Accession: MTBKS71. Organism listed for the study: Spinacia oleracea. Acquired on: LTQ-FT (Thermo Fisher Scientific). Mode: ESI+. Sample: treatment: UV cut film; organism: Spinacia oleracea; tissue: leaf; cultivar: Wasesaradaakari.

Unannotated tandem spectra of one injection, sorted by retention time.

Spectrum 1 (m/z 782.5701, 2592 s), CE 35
Ion m/z: 379.283 478.435 496.430 516.184 521.464 526.432 539.691 594.047 598.396 640.634 651.612 698.220 699.574 708.220 722.329 723.214 728.000 763.322
RA: 0.132 0.689 0.574 0.061 0.101 1.000 0.109 0.086 0.153 0.082 0.142 0.045 0.102 0.294 0.650 0.217 0.058 0.080

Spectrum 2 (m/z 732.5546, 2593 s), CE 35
Ion m/z: 422.503 448.201 450.283 468.262 476.428 478.394 494.309 496.139 504.822 521.396 547.256 550.827 590.817 591.572 593.992
RA: 0.045 0.125 0.039 0.298 0.306 0.973 0.029 1.000 0.044 0.067 0.111 0.135 0.188 0.077 0.092

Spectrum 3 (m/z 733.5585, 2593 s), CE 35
Ion m/z: 296.082 420.064 450.411 468.051 469.254 476.214 477.245 478.550 479.323 496.319 497.279 505.381 549.283 550.597 571.502
RA: 0.121 0.162 0.251 0.110 0.108 0.266 0.319 0.236 0.465 0.219 1.000 0.069 0.073 0.223 0.148

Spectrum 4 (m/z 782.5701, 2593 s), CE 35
Ion m/z: 249.218 478.375 496.307 526.323 558.540 570.022 577.249 597.386 599.621 640.242 641.403 651.410 699.746 708.439 722.413 723.415 763.904 764.914
RA: 0.058 0.307 0.702 0.810 0.150 0.105 0.076 0.207 0.156 0.058 0.195 0.111 0.278 0.358 1.000 0.494 0.130 0.134

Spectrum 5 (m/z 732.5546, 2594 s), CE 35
Ion m/z: 314.224 417.227 450.151 476.345 478.349 494.113 496.270 504.275 521.479 522.117 590.495 591.479 600.383 650.551 670.635 672.488 714.365 715.423
RA: 0.038 0.052 0.206 1.000 0.500 0.109 0.498 0.495 0.038 0.043 0.234 0.063 0.208 0.046 0.057 0.048 0.032 0.143

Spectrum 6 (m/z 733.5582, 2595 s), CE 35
Ion m/z: 308.212 326.915 373.333 445.405 450.299 468.402 469.744 476.112 477.010 478.015 478.861 479.587 495.222 497.423 550.478 697.671 715.049 716.882
RA: 0.104 0.108 0.186 0.072 0.149 0.149 0.168 0.631 0.571 0.189 0.316 0.323 0.170 0.151 1.000 0.101 0.083 0.416

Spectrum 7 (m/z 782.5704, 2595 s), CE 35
Ion m/z: 311.350 395.299 478.277 496.357 520.283 526.601 540.047 543.977 641.391 653.039 664.520 670.419 684.209 722.450 723.534 737.121 746.565 753.485
RA: 0.178 0.122 1.000 0.342 0.144 0.704 0.166 0.310 0.595 0.127 0.161 0.156 0.144 0.853 0.331 0.277 0.395 0.166

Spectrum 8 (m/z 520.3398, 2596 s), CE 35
Ion m/z: 184.099 502.349
RA: 0.363 1.000

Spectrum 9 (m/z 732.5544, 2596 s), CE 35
Ion m/z: 221.755 422.360 450.267 476.316 478.329 494.258 496.371 504.398 549.153 590.422 591.450 714.475
RA: 0.077 0.094 0.371 0.808 0.388 0.079 1.000 0.100 0.208 0.576 0.434 0.139

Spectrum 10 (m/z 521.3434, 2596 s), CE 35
Ion m/z: 184.199 185.207 502.324 503.328
RA: 0.457 0.056 0.484 1.000

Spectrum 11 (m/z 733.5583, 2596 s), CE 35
Ion m/z: 449.410 451.544 469.136 476.500 477.267 478.372 479.754 496.356 497.396 522.143 523.214 525.129 534.719 550.512 592.456 612.079 658.918 715.033
RA: 0.083 0.065 0.306 0.085 1.000 0.242 0.244 0.113 0.071 0.059 0.124 0.089 0.130 0.101 0.048 0.066 0.292 0.265

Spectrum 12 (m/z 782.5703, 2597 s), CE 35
Ion m/z: 307.999 341.324 342.692 470.187 496.245 498.485 512.662 526.415 544.759 597.419 599.395 641.335 651.606 670.710 699.718 721.893 759.636 765.361
RA: 0.432 0.320 0.149 0.255 1.000 0.334 0.186 0.669 0.313 0.143 0.158 0.268 0.618 0.165 0.349 0.112 0.208 0.128

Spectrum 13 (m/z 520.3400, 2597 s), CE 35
Ion m/z: 184.087 502.323
RA: 0.345 1.000

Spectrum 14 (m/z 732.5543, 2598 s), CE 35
Ion m/z: 417.022 450.534 476.540 478.530 496.360 504.500 522.673 549.691 590.524 591.550 615.450 647.354 713.998
RA: 0.043 0.054 1.000 0.625 0.715 0.141 0.188 0.069 0.345 0.309 0.128 0.197 0.066

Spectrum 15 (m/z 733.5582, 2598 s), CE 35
Ion m/z: 450.449 451.320 468.346 477.337 478.414 479.410 495.431 496.330 497.310 504.664 523.310 550.474 573.453 592.854 656.992 715.356
RA: 0.233 0.068 0.088 0.309 0.338 0.501 0.246 0.745 0.996 0.212 0.155 0.510 0.169 1.000 0.224 0.107

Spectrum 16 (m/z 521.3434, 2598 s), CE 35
Ion m/z: 184.066 185.149 345.135 502.346 503.351
RA: 0.505 0.070 0.032 0.675 1.000

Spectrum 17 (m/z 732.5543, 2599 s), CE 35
Ion m/z: 420.406 450.379 468.289 476.248 478.576 496.257 504.518 507.287 549.316 552.360 591.651 607.373 714.338
RA: 0.029 0.063 0.120 0.558 0.253 1.000 0.115 0.069 0.271 0.095 0.190 0.243 0.079

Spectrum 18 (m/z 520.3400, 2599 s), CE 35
Ion m/z: 184.091 502.324
RA: 0.365 1.000

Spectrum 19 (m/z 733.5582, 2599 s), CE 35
Ion m/z: 446.216 450.231 451.144 476.420 477.743 478.970 496.291 497.374 505.248 517.572 522.574 523.354 550.476 593.047 612.130 715.423
RA: 0.174 0.139 0.106 1.000 0.145 0.590 0.746 0.206 0.298 0.102 0.045 0.096 0.121 0.101 0.140 0.216

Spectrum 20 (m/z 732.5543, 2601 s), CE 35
Ion m/z: 258.022 287.299 468.356 476.298 478.279 494.292 496.372 521.564 590.482 713.374 714.593
RA: 0.212 0.080 0.066 0.468 1.000 0.073 0.416 0.086 0.225 0.271 0.232

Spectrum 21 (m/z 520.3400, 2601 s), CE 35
Ion m/z: 184.165 502.273
RA: 0.400 1.000

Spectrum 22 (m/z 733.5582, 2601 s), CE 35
Ion m/z: 417.796 463.453 476.344 477.358 478.402 479.541 496.306 497.341 505.172 522.229 550.067 557.158 592.175 616.512 620.402 635.177 658.978 724.239
RA: 0.267 0.231 0.935 0.478 0.830 0.792 0.287 1.000 0.298 0.470 0.378 0.206 0.176 0.139 0.157 0.157 0.436 0.130

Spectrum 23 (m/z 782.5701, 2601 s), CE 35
Ion m/z: 247.203 478.264 496.387 524.796 526.360 558.222 581.339 597.409 598.746 599.547 620.050 656.174 683.763 699.492 707.844 722.441 737.412 763.638
RA: 0.156 0.393 0.138 0.058 1.000 0.169 0.132 0.154 0.056 0.125 0.227 0.115 0.080 0.221 0.367 0.523 0.064 0.122

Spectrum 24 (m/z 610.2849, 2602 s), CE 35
Ion m/z: 174.205 192.122 195.139 196.191 224.233 236.123 365.188 366.275 368.149 397.207 398.181 434.276 436.146 448.131 449.095 577.236 578.238 592.265
RA: 0.033 0.031 0.179 0.027 0.027 0.077 0.138 0.036 0.124 0.917 0.272 0.029 0.125 1.000 0.237 0.210 0.097 0.032

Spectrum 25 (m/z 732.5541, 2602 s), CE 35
Ion m/z: 395.036 404.416 450.269 476.306 478.399 494.430 496.160 504.382 520.227 569.487 570.766 590.528 591.177 634.274 712.915
RA: 0.057 0.228 0.116 0.945 0.433 0.109 0.412 0.342 0.100 0.079 0.114 1.000 0.425 0.164 0.299

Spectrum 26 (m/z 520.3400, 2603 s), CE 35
Ion m/z: 184.112 502.292
RA: 0.370 1.000

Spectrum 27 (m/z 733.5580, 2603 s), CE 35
Ion m/z: 422.083 468.110 469.528 476.202 477.388 478.499 479.234 495.046 496.526 497.555 502.865 505.004 590.422 592.503 647.199 683.395 715.099 719.125
RA: 0.044 0.137 0.048 0.066 1.000 0.231 0.390 0.136 0.107 0.194 0.136 0.052 0.063 0.157 0.154 0.207 0.107 0.158

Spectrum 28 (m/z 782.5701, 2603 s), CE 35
Ion m/z: 359.791 408.428 441.373 478.415 496.448 504.419 524.235 526.332 577.357 598.530 599.384 640.449 641.401 651.855 698.400 709.214 722.533 723.288
RA: 0.205 0.173 0.139 0.293 0.896 0.179 0.215 1.000 0.176 0.229 0.407 0.415 0.273 0.272 0.342 0.203 0.304 0.696

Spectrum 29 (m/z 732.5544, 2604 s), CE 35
Ion m/z: 417.500 468.293 476.366 478.422 496.381 512.451 522.115 549.804 563.199 577.930 590.425 591.338 602.008 607.491 609.238 612.419 696.364 714.438
RA: 0.070 0.056 0.879 0.307 1.000 0.123 0.176 0.187 0.134 0.074 0.413 0.490 0.050 0.079 0.197 0.049 0.071 0.164

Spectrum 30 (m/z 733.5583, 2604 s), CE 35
Ion m/z: 360.162 418.511 419.368 468.249 469.192 476.351 477.333 478.477 479.485 494.075 495.218 497.527 504.683 505.456 550.241 591.044 658.294 670.159
RA: 0.107 0.127 0.215 0.177 0.393 1.000 0.468 0.612 0.777 0.215 0.116 0.182 0.707 0.217 0.128 0.204 0.287 0.107

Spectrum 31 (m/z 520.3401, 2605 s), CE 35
Ion m/z: 184.149 502.299
RA: 0.403 1.000

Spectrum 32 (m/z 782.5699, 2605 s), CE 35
Ion m/z: 268.240 281.186 422.414 433.295 478.308 496.088 526.298 581.128 598.515 599.404 640.192 664.245 708.293 722.405 723.439 736.652 738.374
RA: 0.184 0.046 0.087 0.031 0.226 0.676 0.633 0.146 0.166 0.355 0.206 0.061 0.252 1.000 0.221 0.156 0.046

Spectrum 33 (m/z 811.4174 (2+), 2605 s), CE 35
Ion m/z: 666.090 679.721 680.419 722.645 727.561 736.572 737.464 787.753 788.378 793.204 994.361 1065.375 1066.420 1164.432 1165.431 1166.456 1221.471 1222.506
RA: 0.254 0.340 0.438 0.185 0.055 1.000 0.174 0.072 0.081 0.090 0.046 0.079 0.068 0.166 0.143 0.060 0.105 0.076

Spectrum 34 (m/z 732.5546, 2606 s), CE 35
Ion m/z: 432.190 450.455 467.098 476.417 478.243 494.494 496.211 504.278 549.627 590.207 591.543 605.421 606.310 647.099 672.265 701.207 713.624 714.564
RA: 0.067 0.196 0.156 1.000 0.970 0.464 0.747 0.306 0.400 0.287 0.255 0.088 0.106 0.206 0.109 0.097 0.194 0.077

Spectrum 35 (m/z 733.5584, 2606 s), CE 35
Ion m/z: 319.235 450.858 469.159 475.941 476.788 477.891 479.120 494.082 496.475 504.475 505.482 522.307 550.622 592.345 671.726
RA: 0.155 0.190 0.067 0.139 0.499 0.345 1.000 0.074 0.985 0.044 0.052 0.117 0.125 0.074 0.255

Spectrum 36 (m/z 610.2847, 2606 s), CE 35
Ion m/z: 174.176 195.122 224.133 236.202 336.292 365.232 366.255 368.232 397.220 398.263 434.136 436.122 437.117 448.218 449.217 577.255 578.353 592.272
RA: 0.031 0.186 0.037 0.093 0.033 0.146 0.058 0.098 0.979 0.235 0.033 0.127 0.029 1.000 0.220 0.222 0.094 0.034

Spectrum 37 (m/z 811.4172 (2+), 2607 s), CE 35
Ion m/z: 666.082 680.078 680.861 722.615 723.405 727.747 736.266 736.956 788.044 793.034 794.013 994.351 1065.347 1066.403 1164.461 1165.458 1221.501 1222.501
RA: 0.332 0.977 0.108 0.301 0.059 0.114 0.710 1.000 0.246 0.099 0.073 0.072 0.149 0.102 0.315 0.209 0.158 0.094

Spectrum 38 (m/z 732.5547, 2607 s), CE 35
Ion m/z: 435.290 450.415 468.232 476.257 478.543 494.216 496.315 504.279 521.299 549.602 590.437 591.412 604.616 714.745
RA: 0.044 0.233 0.361 1.000 0.383 0.176 0.762 0.243 0.062 0.086 0.312 0.187 0.040 0.068

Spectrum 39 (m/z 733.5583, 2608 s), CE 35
Ion m/z: 446.206 448.330 450.519 469.347 476.255 477.306 478.378 496.225 504.263 505.289 510.267 550.418 643.045 715.106
RA: 0.098 0.074 0.236 0.284 1.000 0.369 0.186 0.562 0.097 0.281 0.269 0.098 0.113 0.113

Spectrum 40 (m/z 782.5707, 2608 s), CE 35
Ion m/z: 259.092 311.155 419.344 478.304 496.299 506.268 526.230 543.727 544.507 558.500 597.356 598.686 618.349 644.679 708.150 722.494 723.500 751.446
RA: 0.195 0.113 0.101 0.172 0.598 0.112 0.779 0.108 0.118 0.096 0.262 0.378 0.148 0.104 0.289 1.000 0.284 0.090

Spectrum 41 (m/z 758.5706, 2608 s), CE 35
Ion m/z: 494.364 504.257 616.236 617.443
RA: 0.021 0.039 0.029 1.000

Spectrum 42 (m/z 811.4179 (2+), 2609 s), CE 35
Ion m/z: 665.841 666.495 679.762 680.424 722.335 723.045 727.676 736.606 737.466 787.825 788.495 793.149 1065.365 1066.458 1164.406 1165.453 1221.557 1222.505
RA: 0.104 0.175 0.275 0.589 0.068 0.112 0.078 1.000 0.229 0.075 0.130 0.073 0.067 0.064 0.197 0.171 0.084 0.103

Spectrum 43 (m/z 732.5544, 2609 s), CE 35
Ion m/z: 372.452 419.266 476.231 478.508 496.287 504.327 522.279 549.362 590.172 591.419 606.690 673.501 695.555 714.028
RA: 0.084 0.138 1.000 0.401 0.675 0.058 0.099 0.183 0.111 0.323 0.043 0.131 0.175 0.084

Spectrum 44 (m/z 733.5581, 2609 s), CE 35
Ion m/z: 417.220 420.451 468.141 476.274 477.272 478.421 494.590 496.465 497.380 504.610 505.395 522.422 523.255 592.841 631.694 635.312 658.796 701.973
RA: 0.127 0.105 0.231 1.000 0.393 0.118 0.064 0.353 0.173 0.141 0.309 0.068 0.174 0.080 0.119 0.077 0.109 0.213

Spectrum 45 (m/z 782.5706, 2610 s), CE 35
Ion m/z: 478.584 496.221 524.392 526.298 544.063 572.040 592.250 597.323 599.305 623.298 648.361 651.472 688.587 699.595 722.073 723.109 744.037 760.352
RA: 0.096 0.414 0.136 1.000 0.087 0.060 0.090 0.166 0.318 0.133 0.072 0.070 0.201 0.061 0.658 0.248 0.099 0.067

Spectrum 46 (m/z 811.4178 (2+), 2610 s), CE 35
Ion m/z: 666.110 666.930 680.081 680.982 722.603 727.646 736.245 736.939 788.159 788.931 793.119 1065.464 1066.388 1164.479 1165.485 1166.584 1221.505 1222.472
RA: 0.280 0.066 0.985 0.173 0.236 0.092 0.521 1.000 0.249 0.069 0.095 0.109 0.071 0.233 0.214 0.094 0.121 0.114

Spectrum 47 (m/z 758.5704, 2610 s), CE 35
Ion m/z: 476.362 494.279 504.431 616.251 617.411
RA: 0.025 0.021 0.037 0.025 1.000

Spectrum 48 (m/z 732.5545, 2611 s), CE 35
Ion m/z: 436.407 445.472 450.104 467.943 476.249 478.268 494.413 496.458 504.259 549.477 590.211 591.501 714.771
RA: 0.218 0.216 0.084 0.084 1.000 0.902 0.610 0.348 0.084 0.211 0.222 0.449 0.114

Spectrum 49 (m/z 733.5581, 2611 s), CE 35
Ion m/z: 391.782 451.352 469.542 476.182 477.412 478.417 479.388 496.288 497.288 505.077 512.532 550.395 592.286 602.241 604.324 715.511
RA: 0.262 0.281 0.651 0.626 0.696 0.124 0.403 0.682 1.000 0.782 0.102 0.715 0.202 0.894 0.131 0.213

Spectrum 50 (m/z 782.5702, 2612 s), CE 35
Ion m/z: 302.977 425.269 478.559 496.354 500.472 526.272 527.509 572.349 577.451 598.442 641.225 707.910 708.873 721.495 722.519 723.488 736.138 751.068
RA: 0.121 0.192 0.210 0.648 0.152 1.000 0.108 0.108 0.147 0.169 0.118 0.338 0.165 0.147 0.533 0.780 0.116 0.115

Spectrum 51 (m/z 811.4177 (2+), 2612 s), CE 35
Ion m/z: 666.098 680.058 680.969 722.319 722.967 727.678 736.579 737.375 788.083 788.948 793.336 994.425 1065.368 1066.407 1164.510 1165.550 1221.482 1222.522
RA: 0.218 0.812 0.135 0.094 0.152 0.061 1.000 0.275 0.166 0.049 0.072 0.052 0.085 0.073 0.197 0.162 0.105 0.092

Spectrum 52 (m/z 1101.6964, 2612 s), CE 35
Ion m/z: 339.214 357.217 372.277 391.183 485.278 486.234 504.322 514.108 607.232 647.336 665.191 778.384 891.303 892.342 970.429 988.404 1043.416 1083.448
RA: 0.057 0.029 0.032 0.031 0.173 0.108 0.045 0.035 0.107 0.281 1.000 0.028 0.067 0.061 0.048 0.041 0.156 0.313

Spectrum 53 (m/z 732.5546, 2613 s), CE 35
Ion m/z: 422.176 450.283 468.383 476.423 478.272 494.010 496.119 503.354 504.437 549.246 590.262 590.946 591.678 634.703 638.650 705.134 713.529 714.758
RA: 0.109 0.075 0.242 1.000 0.647 0.284 0.585 0.076 0.687 0.567 0.115 0.119 0.076 0.052 0.137 0.072 0.048 0.146

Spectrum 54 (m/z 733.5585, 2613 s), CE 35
Ion m/z: 219.148 380.999 418.458 446.506 450.463 469.221 476.529 477.564 478.422 479.238 493.956 497.696 505.366 550.388 604.740 612.006 617.378 688.308
RA: 0.124 0.127 0.133 0.168 0.159 0.204 1.000 0.714 0.506 0.615 0.422 0.274 0.204 0.400 0.136 0.449 0.195 0.270

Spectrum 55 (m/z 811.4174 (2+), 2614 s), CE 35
Ion m/z: 666.076 680.086 680.933 722.603 727.583 736.549 737.446 788.079 793.119 793.975 994.431 1065.436 1066.490 1164.479 1165.491 1166.522 1221.409 1222.385
RA: 0.207 0.651 0.104 0.171 0.037 1.000 0.135 0.163 0.075 0.044 0.044 0.070 0.047 0.178 0.127 0.038 0.080 0.091

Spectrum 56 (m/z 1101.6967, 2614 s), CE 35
Ion m/z: 339.270 372.357 485.251 486.211 504.213 514.216 536.153 607.270 632.243 647.306 665.239 745.351 891.296 892.386 970.527 988.472 1043.410 1083.584
RA: 0.042 0.028 0.112 0.096 0.050 0.042 0.032 0.083 0.045 0.304 1.000 0.035 0.046 0.052 0.048 0.034 0.162 0.250

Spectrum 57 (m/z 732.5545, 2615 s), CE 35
Ion m/z: 399.386 414.984 417.398 466.257 468.364 476.429 478.405 494.236 496.250 504.494 549.370 590.294 591.503 607.806 651.874 708.475
RA: 0.088 0.122 0.072 0.132 0.122 1.000 0.740 0.623 0.500 0.329 0.067 0.039 0.475 0.094 0.138 0.050

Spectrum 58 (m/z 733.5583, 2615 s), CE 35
Ion m/z: 476.577 477.352 478.435 479.431 490.029 495.370 496.414 497.401 504.538 505.399 535.685 548.044 652.986 689.720
RA: 0.890 0.705 0.406 0.417 0.149 0.362 0.368 0.614 0.268 1.000 0.166 0.185 0.221 0.176

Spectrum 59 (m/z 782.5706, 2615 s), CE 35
Ion m/z: 227.204 306.249 478.354 493.539 496.351 498.105 505.222 506.659 524.231 526.434 597.121 599.503 609.048 644.062 702.894 722.406 723.244 765.199
RA: 0.100 0.120 0.348 0.321 0.230 0.123 0.128 0.139 0.187 0.833 0.127 0.234 0.225 0.128 0.257 1.000 0.261 0.474

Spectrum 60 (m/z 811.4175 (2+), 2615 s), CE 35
Ion m/z: 666.088 666.921 680.100 680.938 722.633 723.565 727.635 736.238 736.955 788.248 793.089 794.009 1065.423 1066.422 1164.506 1165.500 1221.497 1222.527
RA: 0.321 0.076 1.000 0.182 0.233 0.061 0.070 0.555 0.909 0.248 0.104 0.090 0.118 0.092 0.231 0.239 0.107 0.140

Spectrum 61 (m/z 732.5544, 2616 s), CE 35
Ion m/z: 380.298 424.137 450.273 476.555 478.349 488.330 494.202 496.396 504.284 522.422 549.255 572.159 590.512 704.169 713.038
RA: 0.061 0.074 0.096 0.798 1.000 0.097 0.152 0.277 0.234 0.195 0.087 0.075 0.260 0.053 0.066

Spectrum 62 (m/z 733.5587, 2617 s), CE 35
Ion m/z: 409.457 450.491 468.865 469.545 476.218 477.506 478.456 479.441 481.268 494.271 496.576 497.253 505.478 522.212 550.123 550.769 658.169 715.395
RA: 0.172 0.553 0.105 0.146 0.330 1.000 0.202 0.613 0.128 0.197 0.272 0.412 0.301 0.113 0.556 0.163 0.260 0.338

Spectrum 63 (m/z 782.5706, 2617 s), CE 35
Ion m/z: 381.849 406.861 478.211 496.463 498.386 522.339 526.241 544.130 598.213 599.677 699.498 704.686 707.858 722.281 723.154 723.869 737.927 763.959
RA: 0.156 0.117 0.636 0.488 0.310 0.271 1.000 0.117 0.314 0.391 0.264 0.218 0.165 0.615 0.630 0.172 0.184 0.169

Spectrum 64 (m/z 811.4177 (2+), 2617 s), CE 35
Ion m/z: 666.064 666.992 680.027 680.907 722.599 736.597 737.445 788.152 793.206 794.026 995.421 1065.345 1066.418 1164.433 1165.525 1166.479 1221.442 1222.416
RA: 0.244 0.048 0.708 0.138 0.148 1.000 0.158 0.157 0.066 0.048 0.041 0.079 0.072 0.202 0.146 0.049 0.116 0.099

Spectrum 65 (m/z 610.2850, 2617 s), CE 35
Ion m/z: 174.133 195.081 224.143 236.146 365.277 366.270 368.193 397.241 398.226 434.186 436.194 437.190 448.148 449.162 577.223 578.318 591.269 592.225
RA: 0.037 0.172 0.036 0.087 0.137 0.051 0.095 0.977 0.241 0.033 0.117 0.025 1.000 0.253 0.229 0.102 0.034 0.031

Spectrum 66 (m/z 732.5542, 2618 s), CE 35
Ion m/z: 476.131 478.385 493.876 496.316 504.367 523.018 543.298 549.214 591.268 592.881 658.400 714.865
RA: 0.780 0.683 0.099 0.611 0.341 0.123 0.123 0.244 1.000 0.317 0.244 0.131

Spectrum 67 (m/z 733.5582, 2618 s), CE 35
Ion m/z: 463.384 469.353 476.342 479.280 493.935 496.477 497.441 505.340 519.315 522.170 550.499 577.225 590.601 592.485 652.225
RA: 0.362 0.748 0.874 1.000 0.416 0.955 0.250 0.610 0.250 0.126 0.240 0.189 0.215 0.577 0.530

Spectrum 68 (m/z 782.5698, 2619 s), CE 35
Ion m/z: 285.263 478.380 496.211 501.591 526.348 544.286 552.446 582.449 597.292 599.445 607.964 658.688 698.677 700.925 722.217 723.499 763.762 765.390
RA: 0.076 0.521 0.369 0.200 0.548 0.103 0.097 0.079 0.102 0.082 0.153 0.079 0.082 0.097 1.000 0.433 0.169 0.116

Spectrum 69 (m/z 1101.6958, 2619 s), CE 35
Ion m/z: 339.102 391.347 485.302 486.327 504.435 514.100 598.328 607.346 647.334 665.231 745.340 834.404 891.399 892.347 970.499 988.412 1043.389 1083.517
RA: 0.069 0.044 0.181 0.125 0.058 0.046 0.026 0.118 0.312 1.000 0.030 0.026 0.054 0.072 0.026 0.048 0.150 0.250

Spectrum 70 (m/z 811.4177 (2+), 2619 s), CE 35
Ion m/z: 666.008 680.053 680.976 722.629 727.660 736.229 737.032 788.140 789.001 793.613 994.410 1065.483 1066.502 1164.462 1165.475 1166.556 1221.512 1222.461
RA: 0.307 1.000 0.141 0.246 0.147 0.769 0.813 0.235 0.062 0.116 0.062 0.136 0.082 0.310 0.171 0.064 0.151 0.095

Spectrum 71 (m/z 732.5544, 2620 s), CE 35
Ion m/z: 450.247 468.478 476.230 478.153 494.418 496.467 549.343 589.591 590.281 591.332 606.499 675.202
RA: 0.447 0.228 1.000 0.176 0.075 0.325 0.120 0.106 0.210 0.421 0.225 0.087

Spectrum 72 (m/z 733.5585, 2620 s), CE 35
Ion m/z: 411.192 417.262 451.181 468.561 476.366 477.349 478.414 479.370 496.546 497.365 505.399 523.196 550.564 674.430 687.114
RA: 0.110 0.047 0.140 0.184 0.393 0.459 0.595 0.396 1.000 0.371 0.322 0.083 0.165 0.162 0.133

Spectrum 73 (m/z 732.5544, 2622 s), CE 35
Ion m/z: 283.300 339.282 410.350 450.299 462.206 468.459 476.318 478.422 493.590 494.529 496.200 514.337 522.329 549.411 569.547 577.532 590.415 713.521
RA: 0.186 0.047 0.070 0.238 0.061 0.038 1.000 0.218 0.169 0.051 0.378 0.084 0.094 0.263 0.180 0.139 0.680 0.166

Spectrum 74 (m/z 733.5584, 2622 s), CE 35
Ion m/z: 450.173 451.126 476.449 477.271 478.412 479.377 495.453 496.161 497.279 504.147 549.348 592.380 697.322
RA: 0.318 0.082 0.373 0.576 0.333 0.813 0.268 0.309 1.000 0.195 0.050 0.082 0.058
